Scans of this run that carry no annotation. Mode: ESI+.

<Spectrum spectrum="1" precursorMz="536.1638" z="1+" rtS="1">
<mass>299.061 281.050 149.045 415.035 344.976 359.028 167.055 221.084 223.063 341.017 239.094 326.965 147.065 225.042</mass>
<I>100.0 67.7 52.8 46.4 21.0 16.1 13.9 11.6 10.1 9.1 6.2 5.6 4.1 3.7</I>
</Spectrum>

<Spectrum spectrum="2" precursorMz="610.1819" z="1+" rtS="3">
<mass>355.069 285.009 221.084 299.061 149.045 239.094 281.051 400.984 415.036 418.994 344.976 266.999 167.055 225.042</mass>
<I>100.0 27.8 25.5 20.9 16.4 14.4 13.2 11.3 10.0 7.2 4.3 4.2 3.8 3.0</I>
</Spectrum>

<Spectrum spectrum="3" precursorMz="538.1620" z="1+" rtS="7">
<mass>149.044 301.058 299.061 283.048 419.851 281.050 346.973 300.061 417.033 151.041 167.055 322.914 282.051 360.837</mass>
<I>100.0 93.8 78.2 55.1 54.6 54.5 42.3 37.1 33.9 25.3 24.6 24.0 20.7 17.6</I>
</Spectrum>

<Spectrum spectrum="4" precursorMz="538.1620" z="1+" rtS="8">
<mass>521.145 505.159 283.028 281.049 282.049 478.878 504.178 477.918</mass>
<I>100.0 38.6 10.2 9.3 3.5 3.5 2.3 2.2</I>
</Spectrum>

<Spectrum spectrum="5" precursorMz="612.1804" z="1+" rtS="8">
<mass>357.067 355.069 356.070 221.084 149.045 285.009 299.061 239.094 287.006 301.059 402.982 223.080 417.034 281.051</mass>
<I>100.0 59.4 34.8 25.9 24.5 21.1 19.4 18.2 17.7 14.7 12.5 11.8 11.5 10.2</I>
</Spectrum>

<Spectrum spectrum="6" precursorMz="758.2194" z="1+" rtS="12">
<mass>299.061 359.027 149.044 281.050 415.035 221.084 341.016 355.069 225.042 239.094 344.975 429.087 167.055 285.009</mass>
<I>100.0 68.1 63.8 63.0 43.7 40.8 37.4 36.6 27.6 21.1 20.7 14.4 14.1 13.6</I>
</Spectrum>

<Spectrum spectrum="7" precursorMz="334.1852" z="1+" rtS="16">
<mass>317.166 316.347 97.112 101.087 113.076 167.151 289.155 171.198 115.150 169.023 299.273 157.203 204.255 111.124</mass>
<I>100.0 44.8 38.5 38.5 30.6 29.8 23.7 23.5 21.9 21.6 20.8 19.2 18.3 16.3</I>
</Spectrum>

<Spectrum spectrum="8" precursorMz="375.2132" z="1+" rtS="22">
<mass>357.298 358.100 317.128 329.227 315.296 331.229 326.716 295.311 347.316 297.243 330.246 211.094 265.066 335.008</mass>
<I>100.0 74.7 26.1 24.1 21.4 18.6 17.6 16.5 16.1 15.1 13.6 13.4 12.9 12.8</I>
</Spectrum>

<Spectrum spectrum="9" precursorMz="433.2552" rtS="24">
<mass>98.984 210.950 208.952 320.918 212.946</mass>
<I>100.0 28.1 20.3 5.2 3.0</I>
</Spectrum>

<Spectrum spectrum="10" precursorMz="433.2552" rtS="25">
<mass>320.869 322.916 416.280 415.154 345.161 318.964 321.931 373.079 211.052 389.074 388.339 209.015 360.830 275.064</mass>
<I>100.0 80.0 25.8 24.9 12.5 12.0 10.6 10.1 7.2 6.2 6.0 6.0 5.5 5.2</I>
</Spectrum>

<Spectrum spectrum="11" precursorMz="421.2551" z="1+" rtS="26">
<mass>403.188 404.146 363.242 386.293 361.044 376.254 377.125 385.247 326.341 207.094 349.016 393.362 412.896 395.865</mass>
<I>100.0 40.5 21.7 15.9 14.4 14.2 12.7 10.6 9.8 9.5 8.4 8.4 7.7 7.2</I>
</Spectrum>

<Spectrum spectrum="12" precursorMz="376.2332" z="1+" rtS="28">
<mass>359.317 319.156 360.334 317.083 333.224 368.023 165.173 331.379 231.158 215.209 302.965 341.407 279.114 261.217</mass>
<I>100.0 18.2 16.6 16.4 14.3 10.3 7.3 7.1 6.9 6.9 6.7 6.6 6.1 6.1</I>
</Spectrum>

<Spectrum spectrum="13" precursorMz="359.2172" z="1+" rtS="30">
<mass>341.089 342.205 299.234 261.117 285.200 301.190 225.157 315.107 323.313 271.228 191.112 331.229 297.134 247.091</mass>
<I>100.0 58.3 24.7 21.5 21.2 15.9 15.0 12.7 12.3 12.1 12.0 11.2 10.9 10.5</I>
</Spectrum>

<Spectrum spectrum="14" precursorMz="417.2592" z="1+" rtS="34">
<mass>399.209 356.934 400.241 382.160 329.207 297.123 352.990 381.147 343.166 313.124 300.235 321.197 311.239 271.038</mass>
<I>100.0 47.5 43.0 38.4 22.5 18.8 18.4 18.2 18.2 18.0 17.3 14.1 14.0 13.2</I>
</Spectrum>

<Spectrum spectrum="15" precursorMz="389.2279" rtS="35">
<mass>372.270 371.094 331.143 329.178 345.331 343.198 353.345 354.296 332.139 326.295 149.088 347.297 301.146 285.107</mass>
<I>100.0 90.8 30.2 28.7 25.9 23.7 21.0 20.6 13.5 12.4 9.8 9.7 9.4 9.3</I>
</Spectrum>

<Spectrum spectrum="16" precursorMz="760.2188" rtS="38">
<mass>299.061 281.051 149.044 359.028 301.058 417.034 221.083 361.026 355.068 300.061 415.035 357.067 431.087 283.047</mass>
<I>100.0 64.4 59.4 53.7 52.4 47.4 41.5 38.4 35.7 35.1 29.7 29.4 27.7 27.2</I>
</Spectrum>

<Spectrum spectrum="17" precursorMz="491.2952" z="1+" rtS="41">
<mass>473.331 474.342 472.559 433.503 469.305 456.287 428.241 402.893 447.441 431.114 301.249 349.178 365.011 342.181</mass>
<I>100.0 50.9 23.0 18.7 12.9 12.7 12.2 11.7 11.1 10.8 10.4 10.0 9.9 9.8</I>
</Spectrum>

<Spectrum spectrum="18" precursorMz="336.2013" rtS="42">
<mass>318.267 319.117 295.370 123.164 277.002 131.126 218.187 115.135 188.896 320.390 201.086 97.116 276.073 243.073</mass>
<I>100.0 87.5 18.9 18.3 18.0 16.4 13.1 12.6 11.4 11.3 11.2 10.3 9.4 8.8</I>
</Spectrum>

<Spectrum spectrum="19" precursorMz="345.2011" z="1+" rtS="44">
<mass>327.165 328.168 213.060 287.171 285.278 315.027 271.134 301.008 197.250 303.938 303.229 269.273 227.143 267.110</mass>
<I>100.0 20.3 19.2 18.4 17.1 12.4 11.2 9.8 9.7 9.3 9.2 8.8 8.6 8.3</I>
</Spectrum>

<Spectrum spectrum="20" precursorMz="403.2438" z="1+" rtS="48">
<mass>385.295 386.332 329.223 343.180 384.660 358.173 271.251 357.297 345.093 387.164 315.135 327.065 268.978 273.243</mass>
<I>100.0 52.0 45.8 35.7 31.5 25.7 24.2 23.5 23.0 18.4 17.2 15.0 14.5 14.3</I>
</Spectrum>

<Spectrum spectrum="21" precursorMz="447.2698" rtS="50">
<mass>431.149 429.157 289.168 307.174 430.232 141.052 343.068 412.305 347.075 148.995 342.131 373.287 411.322 387.090</mass>
<I>100.0 18.8 16.9 14.6 14.1 12.6 7.4 7.2 6.3 5.3 5.0 4.5 4.3 3.8</I>
</Spectrum>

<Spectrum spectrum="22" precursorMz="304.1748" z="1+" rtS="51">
<mass>287.164 286.212 259.159 269.129 99.058 243.824 105.035 215.111 206.160 101.063 260.036 232.289 147.162 213.160</mass>
<I>100.0 46.1 19.8 15.4 13.7 9.1 8.1 6.4 6.1 5.4 5.1 4.4 3.9 3.9</I>
</Spectrum>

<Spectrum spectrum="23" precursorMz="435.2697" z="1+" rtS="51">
<mass>98.984 210.950 212.946 208.953 322.919 139.839 173.984 235.994 146.852 96.868 110.017 348.963 263.742</mass>
<I>100.0 22.2 5.7 4.4 3.8 3.4 3.2 3.1 3.1 3.0 2.9 2.9 2.8</I>
</Spectrum>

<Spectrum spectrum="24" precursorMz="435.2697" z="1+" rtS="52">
<mass>322.950 417.235 418.083 399.269 325.018 321.157 323.979 373.020 377.233 211.013 331.942 389.232 393.157 391.455</mass>
<I>100.0 77.2 31.8 25.3 23.1 20.9 17.6 14.1 13.9 11.8 11.2 10.7 10.6 9.4</I>
</Spectrum>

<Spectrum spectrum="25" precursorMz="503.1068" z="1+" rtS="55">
<mass>281.109 485.148 415.088 486.240 442.880 341.170 468.093 281.897 299.130 221.122 445.150 371.199 457.373 301.182</mass>
<I>100.0 35.6 30.6 17.9 14.3 11.2 10.3 9.6 9.5 9.5 8.3 7.3 7.0 5.5</I>
</Spectrum>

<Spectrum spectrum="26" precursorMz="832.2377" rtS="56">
<mass>355.069 299.061 221.083 415.037 281.050 359.027 239.095 149.044 429.087 341.017 225.042 285.009 400.985 167.055</mass>
<I>100.0 44.1 24.8 21.2 18.5 18.0 17.5 16.5 12.0 9.9 9.5 8.5 7.5 5.8</I>
</Spectrum>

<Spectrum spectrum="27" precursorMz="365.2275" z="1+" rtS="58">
<mass>123.080 277.143 123.117 270.814 97.064 122.984 259.317 250.183 171.109 264.144 111.000 168.941</mass>
<I>100.0 87.0 76.2 75.7 67.2 65.2 61.2 59.2 54.5 53.2 51.3 47.2</I>
</Spectrum>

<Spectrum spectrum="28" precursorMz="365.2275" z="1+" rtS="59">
<mass>347.149 305.032 329.296 348.374 307.140 193.177 161.020 255.120 309.194 311.120 277.168 321.122 251.240 165.020</mass>
<I>100.0 21.2 17.7 13.0 11.3 9.4 5.7 5.6 5.3 5.1 4.6 4.3 4.2 3.9</I>
</Spectrum>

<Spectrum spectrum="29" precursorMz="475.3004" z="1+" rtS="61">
<mass>457.216 458.162 415.224 417.120 431.403 343.331 137.093 443.145 395.250 387.371 415.999 412.461 305.281 430.233</mass>
<I>100.0 68.8 35.3 34.0 24.0 23.3 19.3 15.7 14.8 14.0 14.0 13.1 12.8 12.3</I>
</Spectrum>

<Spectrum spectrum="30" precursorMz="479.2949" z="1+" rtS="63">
<mass>461.256 419.173 421.295 462.285 443.344 391.272 417.287 309.209 444.477 385.233 435.149 373.222 305.229 420.103</mass>
<I>100.0 42.0 38.2 26.7 21.1 17.2 13.4 10.3 9.4 8.8 8.6 8.4 8.1 7.9</I>
</Spectrum>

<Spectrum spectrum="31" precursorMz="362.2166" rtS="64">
<mass>345.152 344.133 327.310 298.958 317.261 299.870 302.105 285.191 232.192 99.074 267.238 265.236 181.180 169.096</mass>
<I>100.0 40.6 36.8 22.0 9.9 9.7 9.3 9.1 8.9 8.2 6.5 5.5 5.1 5.0</I>
</Spectrum>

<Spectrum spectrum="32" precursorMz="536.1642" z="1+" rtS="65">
<mass>299.061 281.050 149.044 415.035 344.975 359.027 167.055 223.063 221.084 341.017 239.094 326.964 225.042 147.065</mass>
<I>100.0 66.6 51.9 44.3 21.2 15.6 13.4 10.9 10.7 8.2 7.0 5.2 4.3 4.1</I>
</Spectrum>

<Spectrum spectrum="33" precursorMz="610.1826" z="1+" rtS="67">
<mass>355.069 285.009 221.084 299.061 149.044 239.094 281.050 400.984 415.035 418.994 266.998 344.975 167.055 225.042</mass>
<I>100.0 28.8 25.8 21.0 16.6 15.5 13.1 11.4 9.7 7.1 4.5 4.5 3.7 2.2</I>
</Spectrum>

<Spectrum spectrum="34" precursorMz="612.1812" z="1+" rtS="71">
<mass>357.066 285.009 287.005 355.069 149.044 221.084 301.058 299.061 356.069 286.009 239.094 402.982 281.050 223.080</mass>
<I>100.0 97.9 81.0 70.6 68.7 63.1 42.5 41.0 40.0 38.4 37.7 36.7 31.1 26.5</I>
</Spectrum>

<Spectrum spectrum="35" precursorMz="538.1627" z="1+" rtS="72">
<mass>301.058 299.061 417.033 149.045 283.048 281.050 300.062 346.973 282.051 361.025 151.041 167.055 416.035 343.015</mass>
<I>100.0 85.2 84.7 79.3 60.3 53.2 40.4 29.5 25.5 25.0 21.6 18.4 12.7 12.2</I>
</Spectrum>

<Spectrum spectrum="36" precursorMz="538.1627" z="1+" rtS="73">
<mass>521.157 505.137 283.022 280.994 282.116 520.011 521.956 504.284</mass>
<I>100.0 36.0 11.5 7.7 4.7 3.7 2.6 2.5</I>
</Spectrum>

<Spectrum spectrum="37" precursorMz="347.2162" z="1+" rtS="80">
<mass>331.132 313.184 330.236 169.117 285.053 126.849 113.034 271.143 328.024 136.038 329.067 287.999 289.961 216.226</mass>
<I>100.0 60.2 46.1 20.0 15.3 13.1 11.5 11.2 9.0 8.8 8.5 8.2 7.6 7.2</I>
</Spectrum>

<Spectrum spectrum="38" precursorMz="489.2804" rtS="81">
<mass>471.189 328.299 472.394 327.295 429.088 401.064 402.067 453.339 359.214 454.253 431.181 445.120 341.236 444.296</mass>
<I>100.0 53.7 37.0 30.1 28.5 26.1 22.0 16.3 13.6 13.2 13.0 12.0 10.6 9.6</I>
</Spectrum>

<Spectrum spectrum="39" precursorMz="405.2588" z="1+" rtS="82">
<mass>387.179 388.252 345.045 347.083 342.316 370.176 369.192 363.839 287.224 343.170 303.207 293.114 307.097 291.241</mass>
<I>100.0 65.2 27.7 27.1 18.6 17.7 13.9 13.6 13.4 12.4 12.0 11.1 10.6 10.2</I>
</Spectrum>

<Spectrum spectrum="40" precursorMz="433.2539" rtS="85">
<mass>98.984 210.950 208.952 322.917 320.919 212.947 125.893</mass>
<I>100.0 30.5 24.7 3.4 2.7 2.4 2.0</I>
</Spectrum>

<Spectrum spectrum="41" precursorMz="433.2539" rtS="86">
<mass>320.892 322.934 415.161 416.354 210.836 319.012 345.072 208.953 373.122 322.020 397.332 127.154 323.760 99.077</mass>
<I>100.0 80.4 36.3 17.4 13.6 12.5 10.4 7.9 7.6 6.9 6.5 5.7 5.2 4.9</I>
</Spectrum>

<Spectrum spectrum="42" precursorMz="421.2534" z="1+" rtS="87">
<mass>403.119 361.067 377.428 404.172 385.816 361.886 363.061 333.226 123.045 307.182 347.222 207.118 275.158 249.258</mass>
<I>100.0 38.8 24.6 17.9 16.4 15.3 14.4 12.9 12.5 8.5 8.4 8.3 8.2 8.1</I>
</Spectrum>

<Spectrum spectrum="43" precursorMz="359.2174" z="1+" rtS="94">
<mass>341.198 342.197 317.944 299.068 323.099 323.919 301.096 246.178 194.979 281.190 181.143 207.109 314.977 285.095</mass>
<I>100.0 43.6 39.2 31.7 24.4 10.7 10.3 8.7 8.5 8.2 8.0 8.0 8.0 7.3</I>
</Spectrum>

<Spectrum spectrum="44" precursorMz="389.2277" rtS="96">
<mass>371.265 372.249 331.161 347.948 269.248 326.253 344.163 330.128 329.107 285.192 233.269 345.045 354.165 298.874</mass>
<I>100.0 78.9 30.7 16.3 13.3 12.7 12.2 12.1 12.1 11.5 10.3 10.2 8.2 7.5</I>
</Spectrum>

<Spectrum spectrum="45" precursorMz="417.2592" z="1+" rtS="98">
<mass>399.213 400.312 329.221 357.032 382.236 375.976 371.329 372.995 359.168 355.045 384.045 369.134 385.154 299.252</mass>
<I>100.0 96.3 36.7 25.9 22.1 17.1 15.1 13.3 13.1 13.0 12.4 11.8 11.5 10.2</I>
</Spectrum>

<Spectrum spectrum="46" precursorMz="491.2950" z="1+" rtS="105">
<mass>473.252 474.243 431.130 433.239 403.110 361.222 428.301 429.183 387.198 447.416 401.129 482.894 418.345 455.959</mass>
<I>100.0 44.8 29.8 29.0 25.9 18.7 16.3 15.8 15.3 14.3 14.0 13.0 12.0 11.9</I>
</Spectrum>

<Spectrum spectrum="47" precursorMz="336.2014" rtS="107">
<mass>318.211 319.184 301.201 295.023 123.046 300.242 291.210 141.082 273.117 206.210 169.048 215.102 292.073 192.118</mass>
<I>100.0 89.6 55.3 38.2 29.8 23.5 22.2 21.6 21.5 19.7 18.8 18.7 17.8 13.2</I>
</Spectrum>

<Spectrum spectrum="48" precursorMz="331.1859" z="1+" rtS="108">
<mass>313.280 253.086 255.102 314.262 295.199 244.135 285.267 270.908 233.193 169.133 253.908 108.030 286.891 272.967</mass>
<I>100.0 92.1 52.9 47.0 24.5 17.5 16.9 16.1 12.6 12.5 12.2 11.7 11.4 9.8</I>
</Spectrum>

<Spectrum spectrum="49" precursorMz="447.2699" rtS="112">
<mass>431.132 429.152 289.021 430.075 307.175 141.106 387.107 343.169 149.046 317.296 412.298 99.101 432.339 167.102</mass>
<I>100.0 18.0 16.5 13.6 10.5 10.3 5.9 5.4 4.1 3.6 2.8 2.7 2.5 2.4</I>
</Spectrum>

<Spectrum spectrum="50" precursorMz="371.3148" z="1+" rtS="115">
<mass>259.138 353.209 355.169 128.984 147.012 241.111 311.075 283.150 354.228 343.173 327.138 335.178 311.956 213.141</mass>
<I>100.0 32.8 27.2 21.5 19.3 17.5 11.7 9.4 5.7 5.0 4.6 4.0 3.4 3.0</I>
</Spectrum>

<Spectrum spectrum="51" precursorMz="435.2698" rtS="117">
<mass>98.984 210.949 208.953 212.947 322.915 106.889 336.860 155.153 162.062 107.974 205.142 157.863</mass>
<I>100.0 34.9 11.4 9.3 8.7 4.9 4.9 4.5 4.4 3.9 3.8 3.6</I>
</Spectrum>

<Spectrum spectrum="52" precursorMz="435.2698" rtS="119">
<mass>322.960 417.299 418.284 324.970 321.022 375.127 377.463 211.023 259.247 391.132 305.272 324.007 212.986 285.270</mass>
<I>100.0 65.2 30.2 28.7 24.5 17.8 13.0 11.6 8.4 7.6 7.3 6.2 6.1 6.0</I>
</Spectrum>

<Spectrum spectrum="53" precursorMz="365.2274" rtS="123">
<mass>347.186 286.045 190.788 347.129 142.055 185.126 155.826 181.075 316.072</mass>
<I>100.0 76.4 74.1 66.2 66.0 64.7 64.1 61.8 61.2</I>
</Spectrum>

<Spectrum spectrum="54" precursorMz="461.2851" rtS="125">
<mass>444.206 443.115 398.055 403.038 426.250 400.881 417.445 367.390 269.230 445.227 303.180 357.280 329.261 169.221</mass>
<I>100.0 95.3 43.6 37.6 33.4 26.8 24.1 23.8 20.6 20.5 20.1 19.6 17.7 16.5</I>
</Spectrum>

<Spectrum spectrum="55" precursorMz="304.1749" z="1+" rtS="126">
<mass>287.214 286.150 215.163 268.337 124.151 241.217 169.049 290.977 288.133 269.260 195.127 262.739 220.097 225.090</mass>
<I>100.0 51.2 14.5 12.8 12.1 10.6 9.3 9.3 9.2 8.0 7.3 7.2 7.1 6.8</I>
</Spectrum>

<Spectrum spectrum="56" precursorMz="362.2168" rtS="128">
<mass>345.273 344.128 302.310 157.106 232.145 327.301 285.089 299.198 317.326 281.283 342.750 257.207 301.072 326.325</mass>
<I>100.0 38.3 15.8 15.5 14.8 11.7 11.1 8.5 7.3 6.7 6.1 4.7 4.7 4.6</I>
</Spectrum>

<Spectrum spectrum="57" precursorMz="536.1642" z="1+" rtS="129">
<mass>299.061 281.050 149.044 415.035 344.975 359.027 167.055 221.084 223.063 341.017 239.094 326.965 147.065 225.042</mass>
<I>100.0 64.9 52.6 47.4 21.1 15.5 13.6 11.0 10.0 9.4 7.1 5.5 4.1 3.5</I>
</Spectrum>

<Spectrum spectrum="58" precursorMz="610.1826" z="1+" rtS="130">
<mass>355.069 285.009 221.084 299.061 149.044 239.094 281.050 400.984 415.035 418.994 344.975 167.055 266.998 225.043</mass>
<I>100.0 28.2 26.2 20.7 16.1 15.3 12.4 11.7 9.2 7.4 4.6 4.4 4.3 2.6</I>
</Spectrum>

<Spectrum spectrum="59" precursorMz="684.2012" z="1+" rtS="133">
<mass>359.027 355.069 341.017 221.084 429.088 225.042 149.044 239.094 285.009 299.061 281.051 400.984 418.994 167.055</mass>
<I>100.0 57.0 52.6 36.3 35.6 28.4 27.5 19.8 18.6 17.8 10.2 9.5 5.8 5.5</I>
</Spectrum>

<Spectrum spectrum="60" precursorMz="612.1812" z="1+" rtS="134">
<mass>357.066 285.009 287.006 149.044 355.069 221.084 299.061 286.009 356.070 239.094 301.058 402.981 281.050 223.080</mass>
<I>100.0 95.6 76.6 71.1 65.9 53.6 48.2 40.5 40.4 37.2 36.3 35.0 28.4 25.5</I>
</Spectrum>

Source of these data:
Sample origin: Homo sapiens
Acquired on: LTQ Orbitrap Velos
This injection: treatment: mock infection (control); method: lipidomics LC-MS/MS, HSST3 column, positive mode; material: primary lung fibroblasts; time: 24 h
Data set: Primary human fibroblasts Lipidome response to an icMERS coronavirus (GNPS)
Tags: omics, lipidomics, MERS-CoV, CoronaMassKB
